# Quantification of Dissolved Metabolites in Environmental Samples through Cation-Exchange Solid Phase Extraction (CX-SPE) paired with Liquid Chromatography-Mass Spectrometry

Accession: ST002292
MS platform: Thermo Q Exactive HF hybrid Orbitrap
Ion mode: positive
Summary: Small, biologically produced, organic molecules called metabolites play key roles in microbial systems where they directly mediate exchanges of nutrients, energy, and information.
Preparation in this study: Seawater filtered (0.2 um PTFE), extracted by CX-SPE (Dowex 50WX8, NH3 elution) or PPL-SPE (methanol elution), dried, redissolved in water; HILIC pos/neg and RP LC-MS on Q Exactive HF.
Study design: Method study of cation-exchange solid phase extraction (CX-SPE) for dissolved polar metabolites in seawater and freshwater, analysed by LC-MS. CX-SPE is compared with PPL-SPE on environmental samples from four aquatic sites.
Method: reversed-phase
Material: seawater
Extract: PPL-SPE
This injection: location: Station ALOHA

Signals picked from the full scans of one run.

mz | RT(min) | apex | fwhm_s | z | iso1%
132.004 | 2.35 | 7.8e4 | 156 | - | -
270.653 | 2.35 | 6.0e4 | 4 | - | -
217.107 | 2.35 | 5.8e4 | 3 | - | -
150.055 | 2.36 | 1.0e5 | 4 | - | -
151.091 | 2.36 | 3.2e5 | 4 | 1 | 16
213.278 | 2.36 | 6.4e4 | 3 | - | -
214.905 | 2.36 | 6.4e4 | 3 | - | -
116.107 | 2.37 | 3.5e5 | 4 | - | -
197.097 | 2.37 | 3.0e5 | 4 | - | -
179.086 | 2.37 | 1.1e5 | 4 | - | -
304.152 | 2.38 | 2.6e5 | 4 | - | -
332.183 | 2.38 | 1.7e5 | 4 | - | -
287.126 | 2.38 | 3.2e5 | 4 | - | -
111.044 | 2.38 | 1.6e5 | 6 | - | -
306.149 | 2.38 | 1.1e5 | 4 | - | -
110.522 | 2.38 | 1.0e5 | 2 | - | -
311.105 | 2.38 | 7.4e4 | 5 | - | -
99.014 | 2.38 | 6.2e4 | 1 | - | -
302.160 | 2.38 | 6.1e4 | 33 | - | -
258.170 | 2.38 | 6.0e4 | 3 | - | -
401.238 | 2.39 | 3.3e5 | 4 | 1 | 17
309.108 | 2.39 | 2.6e5 | 5 | - | -
213.112 | 2.39 | 1.1e5 | 5 | - | -
289.123 | 2.39 | 1.0e5 | 4 | - | -
446.296 | 2.39 | 3.2e5 | 4 | 1 | 21
404.093 | 2.40 | 7.4e4 | 4 | - | -
312.144 | 2.41 | 6.1e4 | 36 | - | -
412.254 | 2.43 | 3.0e5 | 6 | 1 | 23
188.563 | 2.43 | 2.2e5 | 14 | - | -
237.170 | 2.43 | 5.9e4 | 8 | - | -
259.151 | 2.44 | 9.2e4 | 4 | - | -
115.958 | 2.44 | 7.8e4 | 199 | - | -
232.154 | 2.45 | 1.0e5 | 4 | - | -
246.134 | 2.45 | 7.5e4 | 4 | - | -
338.123 | 2.45 | 6.6e4 | 14 | - | -
110.522 | 2.46 | 8.1e4 | 2 | - | -
257.099 | 2.47 | 7.1e4 | 4 | - | -
217.107 | 2.48 | 1.1e5 | 4 | - | -
280.176 | 2.48 | 1.2e5 | 4 | - | -
99.014 | 2.48 | 6.4e4 | 4 | - | -
437.200 | 2.48 | 6.3e4 | 2 | - | -
432.244 | 2.49 | 2.8e5 | 4 | 1 | 20
296.171 | 2.49 | 2.5e5 | 4 | - | -
301.125 | 2.49 | 1.1e5 | 3 | - | -
154.086 | 2.50 | 6.0e4 | 7 | - | -
109.102 | 2.50 | 2.8e5 | 6 | - | -
163.087 | 2.51 | 1.3e5 | 4 | - | -
210.149 | 2.51 | 1.2e5 | 5 | - | -
110.522 | 2.51 | 8.8e4 | 3 | - | -
282.191 | 2.52 | 1.1e5 | 5 | - | -
237.123 | 2.52 | 6.8e4 | 5 | - | -
164.107 | 2.53 | 2.5e5 | 4 | - | -
146.096 | 2.53 | 7.6e4 | 4 | - | -
185.117 | 2.53 | 5.8e4 | 17 | - | -
213.924 | 2.54 | 1.1e5 | 5 | 3 | 33
214.253 | 2.54 | 8.2e4 | 7 | - | -
125.060 | 2.55 | 1.8e5 | 8 | - | -
110.522 | 2.56 | 1.1e5 | 3 | - | -
264.005 | 2.56 | 8.5e4 | 5 | - | -
156.138 | 2.56 | 6.4e4 | 4 | - | -
458.260 | 2.56 | 6.1e4 | 5 | - | -
478.286 | 2.57 | 2.8e5 | 10 | - | -
262.007 | 2.57 | 8.6e4 | 4 | - | -
326.196 | 2.57 | 5.9e4 | 4 | - | -
152.107 | 2.57 | 1.0e5 | 6 | - | -
188.563 | 2.58 | 2.0e5 | 19 | - | -
190.071 | 2.58 | 7.2e4 | 4 | - | -
315.221 | 2.58 | 2.4e5 | 5 | - | -
167.055 | 2.58 | 1.8e5 | 4 | - | -
259.165 | 2.58 | 9.3e4 | 4 | - | -
149.045 | 2.59 | 1.3e5 | 4 | - | -
281.160 | 2.59 | 1.3e5 | 4 | - | -
326.217 | 2.59 | 1.2e5 | 4 | - | -
216.123 | 2.59 | 6.2e4 | 4 | - | -
297.191 | 2.60 | 4.5e5 | 5 | 1 | 17
298.186 | 2.60 | 4.4e5 | 4 | 1 | 13
342.249 | 2.60 | 3.4e5 | 5 | 1 | 20
303.141 | 2.60 | 3.1e5 | 4 | 1 | 15
181.086 | 2.60 | 9.6e4 | 16 | - | -
110.522 | 2.60 | 9.6e4 | 4 | - | -
99.014 | 2.60 | 7.6e4 | 7 | - | -
465.231 | 2.60 | 7.6e4 | 10 | - | -
244.154 | 2.60 | 5.9e4 | 8 | - | -
295.129 | 2.61 | 6.8e4 | 7 | - | -
398.239 | 2.61 | 6.1e4 | 4 | - | -
113.060 | 2.61 | 2.0e5 | 5 | - | -
353.170 | 2.62 | 6.5e4 | 4 | - | -
396.223 | 2.63 | 1.0e5 | 5 | - | -
413.249 | 2.63 | 5.9e4 | 4 | - | -
210.113 | 2.63 | 7.1e4 | 6 | - | -
141.047 | 2.63 | 6.4e4 | 103 | - | -
328.197 | 2.64 | 4.6e5 | 4 | 1 | 16
126.091 | 2.65 | 7.0e4 | 7 | - | -
356.228 | 2.65 | 8.2e4 | 4 | - | -
333.152 | 2.66 | 1.6e5 | 5 | - | -
232.154 | 2.66 | 2.0e5 | 4 | - | -
123.081 | 2.66 | 1.2e5 | 7 | - | -
209.079 | 2.66 | 6.1e4 | 5 | - | -
187.096 | 2.68 | 9.1e4 | 5 | - | -
110.522 | 2.68 | 9.5e4 | 4 | - | -
312.165 | 2.68 | 6.9e4 | 4 | - | -
291.134 | 2.69 | 7.0e4 | 8 | - | -
129.091 | 2.71 | 8.8e4 | 15 | - | -
492.302 | 2.72 | 2.2e5 | 5 | - | -
519.313 | 2.72 | 8.2e4 | 9 | - | -
213.278 | 2.72 | 6.6e4 | 16 | - | -
99.014 | 2.72 | 6.1e4 | 10 | - | -
259.165 | 2.74 | 2.5e5 | 3 | - | -
497.257 | 2.74 | 6.6e4 | 5 | - | -
110.522 | 2.75 | 1.1e5 | 4 | - | -
97.515 | 2.75 | 7.2e4 | 19 | - | -
183.988 | 2.76 | 6.2e4 | 11 | - | -
265.155 | 2.77 | 1.1e5 | 5 | - | -
110.522 | 2.78 | 1.0e5 | 2 | - | -
214.905 | 2.79 | 6.4e4 | 11 | - | -
409.183 | 2.80 | 3.0e5 | 7 | - | -
395.215 | 2.80 | 8.2e4 | 6 | - | -
166.086 | 2.80 | 6.5e4 | 6 | - | -
222.551 | 2.80 | 6.4e4 | 4 | - | -
205.091 | 2.80 | 1.5e5 | 5 | 2 | 34
158.096 | 2.81 | 1.7e5 | 6 | - | -
279.134 | 2.81 | 1.2e5 | 4 | - | -
99.014 | 2.81 | 6.2e4 | 5 | - | -
110.522 | 2.81 | 1.0e5 | 3 | - | -
137.096 | 2.81 | 9.2e4 | 18 | - | -
133.968 | 2.81 | 7.9e4 | 127 | - | -
155.993 | 2.82 | 7.6e4 | 8 | - | -
222.112 | 2.83 | 9.4e4 | 6 | - | -
410.187 | 2.83 | 6.3e4 | 4 | - | -
273.127 | 2.83 | 1.3e5 | 153 | - | -
448.275 | 2.84 | 1.3e5 | 8 | - | -
148.522 | 2.85 | 6.3e4 | 11 | - | -
180.102 | 2.86 | 1.6e5 | 5 | - | -
169.122 | 2.86 | 7.1e4 | 15 | - | -
147.990 | 2.86 | 6.3e4 | 137 | - | -
111.044 | 2.88 | 1.2e5 | 5 | - | -
302.196 | 2.88 | 6.8e4 | 4 | - | -
100.510 | 2.88 | 6.4e4 | 59 | - | -
171.102 | 2.88 | 2.0e5 | 11 | - | -
407.189 | 2.89 | 5.1e5 | 4 | 1 | 19
430.265 | 2.89 | 4.5e5 | 4 | 1 | 21
162.007 | 2.89 | 1.3e5 | 142 | - | -
126.990 | 2.89 | 1.3e5 | 241 | - | -
110.522 | 2.89 | 8.6e4 | 4 | - | -
99.014 | 2.89 | 7.7e4 | 2 | - | -
250.051 | 2.89 | 7.7e4 | 105 | - | -
213.278 | 2.89 | 6.6e4 | 27 | - | -
214.905 | 2.89 | 6.4e4 | 7 | - | -
216.159 | 2.89 | 6.1e4 | 11 | - | -
261.143 | 2.89 | 6.1e4 | 93 | - | -
385.207 | 2.89 | 4.4e5 | 4 | 1 | 16
193.084 | 2.89 | 7.6e4 | 4 | - | -
237.123 | 2.90 | 6.5e4 | 5 | - | -
244.118 | 2.91 | 8.3e4 | 4 | - | -
99.014 | 2.91 | 5.8e4 | 2 | - | -
216.095 | 2.92 | 3.4e5 | 47 | - | -
128.107 | 2.92 | 1.8e5 | 9 | - | -
188.563 | 2.93 | 2.3e5 | 6 | - | -
153.091 | 2.93 | 2.1e5 | 19 | - | -
99.014 | 2.94 | 7.2e4 | 2 | - | -
110.522 | 2.94 | 1.0e5 | 8 | - | -
293.149 | 2.94 | 8.2e4 | 9 | - | -
155.992 | 2.95 | 6.0e4 | 3 | - | -
185.115 | 2.96 | 3.7e5 | 4 | 1 | 9
223.096 | 2.96 | 6.7e4 | 9 | - | -
188.128 | 2.96 | 6.7e4 | 12 | - | -
222.548 | 2.96 | 6.2e4 | 4 | - | -
208.191 | 2.96 | 2.5e5 | 4 | 1 | 14
107.071 | 2.96 | 1.2e5 | 5 | - | -
143.107 | 2.96 | 1.1e5 | 6 | - | -
213.924 | 2.96 | 1.0e5 | 3 | - | -
246.170 | 2.96 | 9.8e4 | 4 | - | -
180.159 | 2.96 | 9.5e4 | 5 | - | -
214.253 | 2.96 | 8.3e4 | 3 | - | -
165.091 | 2.97 | 1.1e5 | 18 | - | -
179.081 | 2.98 | 1.2e5 | 4 | - | -
176.143 | 2.98 | 6.6e4 | 17 | - | -
195.102 | 2.98 | 6.5e4 | 8 | - | -
183.102 | 2.98 | 1.7e5 | 17 | - | -
378.189 | 2.99 | 7.2e4 | 6 | - | -
445.276 | 3.00 | 3.8e5 | 5 | 1 | 18
428.249 | 3.00 | 4.5e5 | 5 | 1 | 25
151.091 | 3.00 | 1.5e5 | 2 | - | -
197.097 | 3.01 | 2.5e5 | 1 | - | -
229.072 | 3.01 | 8.3e4 | 166 | - | -
473.307 | 3.01 | 7.8e4 | 6 | - | -
450.231 | 3.02 | 2.1e5 | 5 | 1 | 23
416.213 | 3.02 | 1.3e5 | 5 | - | -
216.123 | 3.02 | 6.7e4 | 5 | - | -
244.154 | 3.02 | 1.1e5 | 5 | - | -
184.097 | 3.02 | 6.4e4 | 4 | - | -
178.080 | 3.03 | 9.9e4 | 4 | - | -
372.223 | 3.03 | 8.7e4 | 5 | - | -
219.079 | 3.03 | 7.7e4 | 4 | - | -
97.065 | 3.04 | 9.9e4 | 44 | - | -
197.097 | 3.04 | 4.6e5 | 4 | 1 | 13
151.091 | 3.04 | 4.0e5 | 4 | - | -
218.072 | 3.04 | 1.7e5 | 4 | - | -
614.305 | 3.05 | 2.0e5 | 4 | 1 | 36
158.549 | 3.05 | 9.3e4 | 4 | - | -
